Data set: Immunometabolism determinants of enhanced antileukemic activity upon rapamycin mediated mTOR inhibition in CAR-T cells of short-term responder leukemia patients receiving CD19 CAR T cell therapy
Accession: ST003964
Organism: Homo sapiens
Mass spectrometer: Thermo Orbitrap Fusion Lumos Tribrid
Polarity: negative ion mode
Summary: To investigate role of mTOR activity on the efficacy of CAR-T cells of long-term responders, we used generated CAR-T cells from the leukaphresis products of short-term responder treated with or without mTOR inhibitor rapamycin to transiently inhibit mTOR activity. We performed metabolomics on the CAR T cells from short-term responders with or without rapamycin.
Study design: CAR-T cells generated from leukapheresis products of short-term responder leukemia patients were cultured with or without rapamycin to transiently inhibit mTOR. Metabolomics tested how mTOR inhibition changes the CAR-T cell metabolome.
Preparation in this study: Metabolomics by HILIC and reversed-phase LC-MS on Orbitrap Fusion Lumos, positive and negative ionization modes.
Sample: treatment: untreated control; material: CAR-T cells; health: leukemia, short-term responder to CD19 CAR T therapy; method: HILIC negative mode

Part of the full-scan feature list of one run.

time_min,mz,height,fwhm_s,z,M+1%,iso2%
0.06,132.8679,3.4e5,7,-,-,-
0.06,115.0765,3.0e5,5,-,-,-
0.06,174.8871,2.2e5,6,-,-,-
0.06,341.2229,2.1e5,1,-,-,-
0.06,369.9974,2.0e5,38,1,22,-
0.06,134.8653,1.9e5,9,-,-,-
0.06,157.1235,1.7e5,6,-,-,-
0.06,387.0262,1.6e5,2,-,-,-
0.06,141.0199,1.5e5,3,-,-,-
0.06,128.0353,1.1e5,8,-,-,-
0.06,197.9632,1.0e5,4,-,-,-
0.06,199.1704,9.2e4,6,-,-,-
0.06,327.9870,8.1e4,7,-,-,-
0.06,136.8629,7.8e4,8,-,-,-
0.06,132.9675,7.4e4,2,-,-,-
0.06,141.0255,6.9e4,5,-,-,-
0.06,171.1390,6.3e4,8,-,-,-
0.06,320.9972,6.0e4,2,-,-,-
0.06,77.0546,4.7e4,16,-,-,-
0.06,74.0328,4.7e4,18,-,-,-
0.06,171.0275,4.4e4,11,-,-,-
0.07,227.2017,5.2e5,4,1,15,-
0.07,194.9059,3.3e5,11,-,-,-
0.07,269.2486,3.1e5,7,1,17,-
0.07,141.0235,1.6e5,6,-,-,-
0.07,379.2522,1.5e5,11,-,-,-
0.07,231.9785,1.5e5,11,-,-,-
0.07,198.9317,1.4e5,7,-,-,-
0.07,143.1077,1.4e5,8,-,-,-
0.07,241.2174,1.3e5,6,-,-,-
0.07,447.2707,1.2e5,4,-,-,-
0.07,129.0922,1.2e5,6,-,-,-
0.07,351.2207,1.0e5,7,-,-,-
0.07,157.0119,9.6e4,7,-,-,-
0.07,146.0248,8.5e4,11,-,-,-
0.07,283.2826,8.4e4,6,-,-,-
0.07,260.9758,8.2e4,10,-,-,-
0.07,173.0527,8.2e4,3,-,-,-
0.07,419.2394,8.1e4,5,-,-,-
0.07,157.9708,7.1e4,8,-,-,-
